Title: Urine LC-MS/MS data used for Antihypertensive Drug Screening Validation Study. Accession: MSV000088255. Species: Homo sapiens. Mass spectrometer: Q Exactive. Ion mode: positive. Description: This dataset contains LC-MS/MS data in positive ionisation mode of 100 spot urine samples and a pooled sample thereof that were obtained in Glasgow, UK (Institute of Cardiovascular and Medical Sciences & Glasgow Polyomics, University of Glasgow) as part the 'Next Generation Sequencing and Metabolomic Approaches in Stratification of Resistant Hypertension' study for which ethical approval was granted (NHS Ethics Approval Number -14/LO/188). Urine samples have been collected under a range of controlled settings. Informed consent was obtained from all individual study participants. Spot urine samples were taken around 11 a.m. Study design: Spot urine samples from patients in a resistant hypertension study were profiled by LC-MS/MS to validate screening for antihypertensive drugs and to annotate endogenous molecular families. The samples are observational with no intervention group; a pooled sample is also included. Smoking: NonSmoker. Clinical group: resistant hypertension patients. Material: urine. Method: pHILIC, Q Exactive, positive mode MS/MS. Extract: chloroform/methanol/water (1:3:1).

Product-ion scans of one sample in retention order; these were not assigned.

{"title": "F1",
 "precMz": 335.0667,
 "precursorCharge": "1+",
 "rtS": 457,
 "masses": [108.884,152.032,204.009,206.025,247.053,248.035,289.067,293.055,335.069],
 "heights": [1,22,11,28,14,10,1,14,100]}

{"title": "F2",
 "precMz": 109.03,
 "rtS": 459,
 "masses": [62.990,65.006,109.032],
 "heights": [100,57,34]}

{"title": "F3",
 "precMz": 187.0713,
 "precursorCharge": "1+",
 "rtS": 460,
 "masses": [68.050,81.045,84.044,95.060,96.068,97.076,123.055,125.071,141.066,169.060,187.072],
 "heights": [5,7,8,46,47,45,32,45,100,57,73]}

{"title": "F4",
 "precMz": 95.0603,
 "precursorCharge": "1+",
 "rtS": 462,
 "masses": [53.998,54.034,68.050,95.060],
 "heights": [100,72,13,79]}

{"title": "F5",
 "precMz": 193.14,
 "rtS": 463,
 "masses": [59.049,65.039,110.059,111.044,117.092,147.065,152.071],
 "heights": [100,4,25,4,5,3,39]}

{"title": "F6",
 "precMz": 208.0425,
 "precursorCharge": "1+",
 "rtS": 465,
 "masses": [61.011,69.044,94.065,104.049,121.011,122.060,124.050,133.052,138.037,142.061,149.006,149.030,162.094,166.033,167.017,167.056,208.042],
 "heights": [5,4,5,5,70,5,16,16,7,4,55,5,5,100,6,53,74]}

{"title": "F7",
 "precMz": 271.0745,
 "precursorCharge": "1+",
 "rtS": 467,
 "masses": [96.044,108.044,112.022,121.010,130.050,140.016,149.005,162.021,166.032,169.134,182.027,208.041],
 "heights": [42,6,10,5,3,100,6,3,17,3,34,15]}

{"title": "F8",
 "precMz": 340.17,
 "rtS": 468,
 "masses": [60.081,85.029,94.042,122.036,137.059,179.070,281.101],
 "heights": [4,40,17,26,100,14,5]}

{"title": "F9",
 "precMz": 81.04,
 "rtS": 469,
 "masses": [53.998,54.034],
 "heights": [32,100]}

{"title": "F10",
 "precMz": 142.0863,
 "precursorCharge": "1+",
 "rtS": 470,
 "masses": [56.050,68.050,96.081,100.076,114.055,142.087],
 "heights": [5,80,68,11,3,100]}

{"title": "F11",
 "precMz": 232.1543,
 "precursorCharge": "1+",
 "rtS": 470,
 "masses": [57.034,60.081,85.029,173.081,232.153],
 "heights": [3,7,100,16,37]}

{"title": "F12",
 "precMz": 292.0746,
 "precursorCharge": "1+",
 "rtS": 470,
 "masses": [65.039,67.042,80.049,92.050,93.034,93.057,94.053,95.060,108.044,134.060,157.007,167.060,183.080,184.087,185.072,198.022,226.098,292.073],
 "heights": [65,31,5,7,16,5,38,25,39,42,6,6,7,19,5,57,36,100]}

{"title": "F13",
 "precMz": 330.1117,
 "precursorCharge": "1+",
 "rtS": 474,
 "masses": [94.065,96.044,108.044,112.022,121.010,130.050,133.052,138.037,140.016,149.006,166.032,182.027,208.042,225.069,253.063,271.074,295.074,313.084],
 "heights": [5,33,5,7,13,5,10,5,100,18,56,10,72,12,5,25,9,12]}

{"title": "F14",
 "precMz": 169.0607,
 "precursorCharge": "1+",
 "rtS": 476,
 "masses": [54.034,68.050,81.045,84.045,95.060,96.044,96.068,97.076,100.075,123.055,125.071,151.061,167.056,169.060],
 "heights": [6,5,8,6,24,3,20,41,5,100,46,24,4,97]}

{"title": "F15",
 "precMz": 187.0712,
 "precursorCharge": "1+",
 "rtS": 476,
 "masses": [54.034,68.050,81.045,84.044,86.060,95.060,96.068,97.076,123.055,125.071,141.065,169.060,187.072],
 "heights": [4,5,6,5,20,50,45,44,32,42,100,51,81]}

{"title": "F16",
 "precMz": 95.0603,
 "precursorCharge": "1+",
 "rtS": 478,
 "masses": [53.998,54.034,68.050,95.060],
 "heights": [100,70,13,74]}

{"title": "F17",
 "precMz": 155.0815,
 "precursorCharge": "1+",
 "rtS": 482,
 "masses": [68.050,70.029,95.060,109.076,114.091,137.071,155.082],
 "heights": [9,8,100,16,8,58,22]}

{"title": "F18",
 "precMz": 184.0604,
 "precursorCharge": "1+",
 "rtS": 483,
 "masses": [51.023,69.033,79.018,96.044,97.028,125.024,127.051,166.087,184.060],
 "heights": [8,19,57,15,34,100,16,5,59]}

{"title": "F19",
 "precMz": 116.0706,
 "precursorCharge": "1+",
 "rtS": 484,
 "masses": [55.018,55.054,69.033,70.065,72.045,98.060,116.071],
 "heights": [30,19,7,27,18,100,97]}

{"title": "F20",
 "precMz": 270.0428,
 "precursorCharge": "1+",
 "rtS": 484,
 "masses": [80.049,96.044,108.044,109.053,110.060,112.022,140.016,154.032,166.032,182.027,192.012,196.044,208.042,224.038,270.044],
 "heights": [5,41,8,17,14,15,100,15,4,55,6,5,6,6,7]}

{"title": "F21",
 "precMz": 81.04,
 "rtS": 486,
 "masses": [53.998,54.034],
 "heights": [35,100]}

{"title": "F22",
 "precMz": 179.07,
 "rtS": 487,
 "masses": [55.018,59.042,63.004,65.006,67.054,69.070,79.054,97.065,147.189,161.064],
 "heights": [5,4,4,17,7,12,100,68,5,6]}

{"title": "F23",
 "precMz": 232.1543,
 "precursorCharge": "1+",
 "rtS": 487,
 "masses": [57.034,60.081,85.029,173.082,232.153],
 "heights": [4,7,100,16,46]}

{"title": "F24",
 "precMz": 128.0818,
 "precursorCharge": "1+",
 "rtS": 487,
 "masses": [57.045,82.065,86.060,128.082],
 "heights": [31,12,24,100]}

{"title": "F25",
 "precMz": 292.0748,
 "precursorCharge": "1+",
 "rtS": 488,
 "masses": [65.039,67.042,80.050,92.050,93.033,93.057,94.053,95.060,96.044,108.044,134.060,137.046,167.060,183.080,184.087,198.022,226.098,292.073],
 "heights": [66,31,5,7,19,5,33,24,5,36,41,7,6,6,16,58,26,100]}

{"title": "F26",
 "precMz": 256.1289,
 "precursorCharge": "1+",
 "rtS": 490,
 "masses": [56.050,69.045,82.065,84.081,85.029,95.013,97.039,125.070,151.087,168.113,210.123,214.119,238.121],
 "heights": [12,3,5,100,24,3,7,4,62,43,29,9,5]}

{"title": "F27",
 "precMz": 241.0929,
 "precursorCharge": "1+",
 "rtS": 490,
 "masses": [55.030,57.034,58.066,67.018,82.040,84.081,97.028,110.035,125.108,127.061,128.045,171.113,224.067],
 "heights": [7,7,14,23,5,6,4,26,5,12,100,7,4]}

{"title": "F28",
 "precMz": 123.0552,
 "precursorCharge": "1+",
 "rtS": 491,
 "masses": [52.030,54.034,68.050,69.075,80.049,89.920,95.060,96.044,103.958,123.055],
 "heights": [2,18,4,2,5,3,28,11,3,100]}

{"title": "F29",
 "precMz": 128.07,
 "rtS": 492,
 "masses": [57.045,82.065,86.060],
 "heights": [100,38,78]}

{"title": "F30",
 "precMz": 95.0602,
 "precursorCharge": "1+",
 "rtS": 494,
 "masses": [53.998,54.034,68.050,95.060],
 "heights": [84,60,18,100]}

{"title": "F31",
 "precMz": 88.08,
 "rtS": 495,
 "masses": [53.039,70.065,71.049,88.076],
 "heights": [2,58,5,100]}

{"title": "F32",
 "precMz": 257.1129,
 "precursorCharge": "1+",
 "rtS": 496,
 "masses": [53.039,55.018,69.034,80.049,81.057,82.065,85.029,96.044,97.028,108.044,109.052,111.055,125.071,126.078,149.023,212.095,240.087,257.113],
 "heights": [12,4,5,28,3,20,4,5,3,75,5,3,82,4,8,6,25,100]}

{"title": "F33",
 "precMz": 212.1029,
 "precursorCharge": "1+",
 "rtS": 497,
 "masses": [58.065,68.049,72.081,81.045,90.091,95.061,96.068,97.076,109.076,123.011,124.087,125.071,136.087,153.066,166.097,168.112,170.091,171.076],
 "heights": [15,18,11,6,6,36,56,8,100,15,16,6,11,15,6,11,7,15]}

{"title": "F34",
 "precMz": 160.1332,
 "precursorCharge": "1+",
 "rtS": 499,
 "masses": [55.055,56.050,58.066,59.050,59.073,60.081,100.075,160.133],
 "heights": [4,8,26,5,10,28,100,77]}

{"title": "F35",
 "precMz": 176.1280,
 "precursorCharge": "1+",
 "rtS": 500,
 "masses": [55.055,56.050,70.065,71.049,74.060,84.044,85.065,86.060,88.076,98.060,112.112,116.071,130.087,130.123,134.081,140.071,158.081,176.127],
 "heights": [8,11,23,15,18,4,7,4,10,11,12,9,16,100,3,3,6,21]}

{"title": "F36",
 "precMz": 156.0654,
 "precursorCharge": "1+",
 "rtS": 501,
 "masses": [67.042,68.050,80.050,82.065,83.061,84.044,86.060,95.060,96.044,109.053,110.060,110.072,111.055,114.055,121.028,128.071,138.055,156.065],
 "heights": [4,15,5,33,7,8,37,17,16,7,100,19,6,27,7,14,64,31]}

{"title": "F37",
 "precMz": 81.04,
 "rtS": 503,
 "masses": [53.998,54.034],
 "heights": [34,100]}

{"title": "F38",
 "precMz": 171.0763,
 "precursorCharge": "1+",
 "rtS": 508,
 "masses": [68.049,81.045,95.060,96.069,97.076,125.071,171.075],
 "heights": [5,3,34,74,14,49,100]}

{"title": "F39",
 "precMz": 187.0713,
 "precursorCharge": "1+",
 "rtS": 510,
 "masses": [69.034,86.060,87.044,95.060,96.068,97.076,100.075,123.055,125.071,141.066,146.080,169.060,187.072],
 "heights": [4,100,4,18,17,17,4,15,16,38,5,19,26]}

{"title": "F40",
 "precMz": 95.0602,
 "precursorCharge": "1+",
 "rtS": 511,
 "masses": [53.998,54.034,68.050,95.060],
 "heights": [54,44,26,100]}

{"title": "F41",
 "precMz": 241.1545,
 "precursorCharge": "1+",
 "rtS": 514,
 "masses": [58.065,70.065,84.081,98.096,128.107,144.101,168.101,196.096,241.153],
 "heights": [30,7,13,1,2,2,1,5,100]}

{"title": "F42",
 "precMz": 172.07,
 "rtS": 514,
 "masses": [68.050,69.053,81.045,82.048,95.060,96.057,96.064,96.068,97.066,97.072,98.079,125.070,126.074],
 "heights": [4,6,4,4,20,6,38,37,14,100,20,12,67]}

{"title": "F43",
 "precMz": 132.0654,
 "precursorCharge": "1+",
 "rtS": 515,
 "masses": [55.018,60.045,70.065,72.045,86.060,88.075,90.055,114.055,114.091],
 "heights": [20,7,4,100,7,12,62,65,4]}

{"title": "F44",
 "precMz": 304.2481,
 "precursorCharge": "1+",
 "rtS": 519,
 "masses": [53.003,55.054,69.070,111.116,199.169],
 "heights": [5,11,71,100,10]}

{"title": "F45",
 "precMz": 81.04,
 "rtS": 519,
 "masses": [53.998,54.034],
 "heights": [29,100]}

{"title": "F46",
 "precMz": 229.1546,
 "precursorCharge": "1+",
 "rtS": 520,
 "masses": [58.065,59.073,60.081,68.049,70.065,96.081,114.055,114.091,142.087,229.153],
 "heights": [10,2,6,3,63,8,3,2,26,100]}

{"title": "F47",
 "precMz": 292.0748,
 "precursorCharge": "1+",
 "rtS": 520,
 "masses": [65.039,67.042,80.049,93.034,93.044,94.053,95.060,96.044,108.044,134.060,157.007,167.060,183.080,184.087,185.072,198.022,226.098,292.073],
 "heights": [68,36,5,16,6,34,26,5,39,39,6,5,6,18,5,62,33,100]}

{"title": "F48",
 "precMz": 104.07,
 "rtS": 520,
 "masses": [58.065,69.034,86.060,87.044,104.070],
 "heights": [9,42,37,100,17]}

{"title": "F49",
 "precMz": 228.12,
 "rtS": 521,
 "masses": [86.071,114.066,115.062,115.069],
 "heights": [4,100,15,82]}

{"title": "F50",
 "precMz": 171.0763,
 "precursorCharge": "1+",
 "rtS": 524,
 "masses": [68.050,81.045,95.060,96.068,97.076,125.071,171.077],
 "heights": [5,4,38,78,14,41,100]}

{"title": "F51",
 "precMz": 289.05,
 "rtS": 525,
 "masses": [62.929,112.051,114.067,122.962,123.982,151.977,193.998,217.013,289.047],
 "heights": [51,10,22,20,9,3,100,14,60]}

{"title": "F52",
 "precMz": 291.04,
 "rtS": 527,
 "masses": [64.927,111.964,124.959,125.980,177.986,195.997,219.014,291.043],
 "heights": [51,3,16,8,5,100,10,62]}

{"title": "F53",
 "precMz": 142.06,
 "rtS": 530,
 "masses": [68.050,69.053,82.029,95.060,96.058,96.064,97.072,98.079,124.059],
 "heights": [4,7,4,18,14,100,51,4,8]}

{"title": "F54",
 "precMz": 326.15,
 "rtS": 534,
 "masses": [124.050,142.061,167.056,194.103,213.099],
 "heights": [18,5,15,100,5]}

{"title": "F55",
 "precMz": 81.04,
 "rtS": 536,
 "masses": [53.998,54.034],
 "heights": [25,100]}

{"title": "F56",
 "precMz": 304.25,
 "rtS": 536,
 "masses": [53.003,55.055,69.070,111.116,199.171],
 "heights": [4,13,75,100,8]}

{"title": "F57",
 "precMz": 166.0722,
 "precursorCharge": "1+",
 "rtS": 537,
 "masses": [55.029,67.029,69.044,79.028,94.040,96.055,103.054,107.024,120.080,124.050,124.087,142.061,149.045,163.986,166.073],
 "heights": [2,1,4,3,3,3,1,4,5,18,1,6,11,1,100]}

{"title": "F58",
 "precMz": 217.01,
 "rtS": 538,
 "masses": [62.929,72.080,112.050,122.962,123.982,151.977,175.987,193.998,217.014],
 "heights": [45,3,4,16,7,3,4,100,18]}

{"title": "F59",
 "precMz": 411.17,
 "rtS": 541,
 "masses": [128.045,149.045,153.040,166.073,167.056],
 "heights": [3,5,10,100,23]}

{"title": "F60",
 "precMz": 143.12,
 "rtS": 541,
 "masses": [84.081,114.066,115.069,143.118],
 "heights": [24,100,4,37]}

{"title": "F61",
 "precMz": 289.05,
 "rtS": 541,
 "masses": [62.929,112.050,114.066,122.962,123.982,151.977,175.988,193.998,217.014,289.048],
 "heights": [43,4,6,18,9,4,4,100,11,58]}

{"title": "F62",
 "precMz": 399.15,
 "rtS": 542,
 "masses": [82.065,110.059,114.067,286.091],
 "heights": [4,100,13,11]}

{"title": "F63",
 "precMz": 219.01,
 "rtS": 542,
 "masses": [64.927,112.050,124.959,125.980,177.986,195.997,219.013],
 "heights": [45,4,13,8,3,100,17]}

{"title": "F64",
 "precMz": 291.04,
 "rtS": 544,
 "masses": [64.927,112.050,124.959,125.980,153.974,154.047,195.997,219.013,291.044],
 "heights": [51,7,18,9,4,6,100,10,55]}

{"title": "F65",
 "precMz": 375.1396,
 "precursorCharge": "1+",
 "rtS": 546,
 "masses": [80.050,85.029,108.044,140.071,182.081],
 "heights": [21,3,100,8,100]}

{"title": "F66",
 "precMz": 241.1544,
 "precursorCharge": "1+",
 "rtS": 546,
 "masses": [58.065,70.065,84.081,98.096,128.107,196.096,241.153],
 "heights": [31,6,15,2,3,6,100]}

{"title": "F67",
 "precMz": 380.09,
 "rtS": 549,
 "masses": [114.066,204.063,380.095],
 "heights": [39,100,15]}

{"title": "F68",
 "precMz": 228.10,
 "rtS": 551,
 "masses": [86.071,110.072,114.066,115.062,115.069],
 "heights": [4,5,100,15,78]}

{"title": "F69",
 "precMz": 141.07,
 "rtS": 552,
 "masses": [95.060,96.068,114.066,115.069,123.055],
 "heights": [26,18,100,5,3]}

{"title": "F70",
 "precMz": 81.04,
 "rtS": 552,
 "masses": [53.998,54.034],
 "heights": [36,100]}

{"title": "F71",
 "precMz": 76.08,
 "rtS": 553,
 "masses": [58.065,59.073],
 "heights": [100,60]}

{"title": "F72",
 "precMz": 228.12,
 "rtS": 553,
 "masses": [86.071,110.071,114.066,115.062,115.069],
 "heights": [4,8,100,14,68]}

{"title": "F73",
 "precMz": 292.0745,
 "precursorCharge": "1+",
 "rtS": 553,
 "masses": [65.039,67.042,80.049,92.050,93.033,94.052,95.060,96.044,108.044,134.060,157.007,167.060,183.080,184.087,185.069,198.022,226.098,292.073],
 "heights": [61,34,5,8,17,35,27,5,33,37,5,7,7,19,5,56,28,100]}

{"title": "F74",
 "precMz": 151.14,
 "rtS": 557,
 "masses": [58.066,59.073,76.076],
 "heights": [29,25,100]}
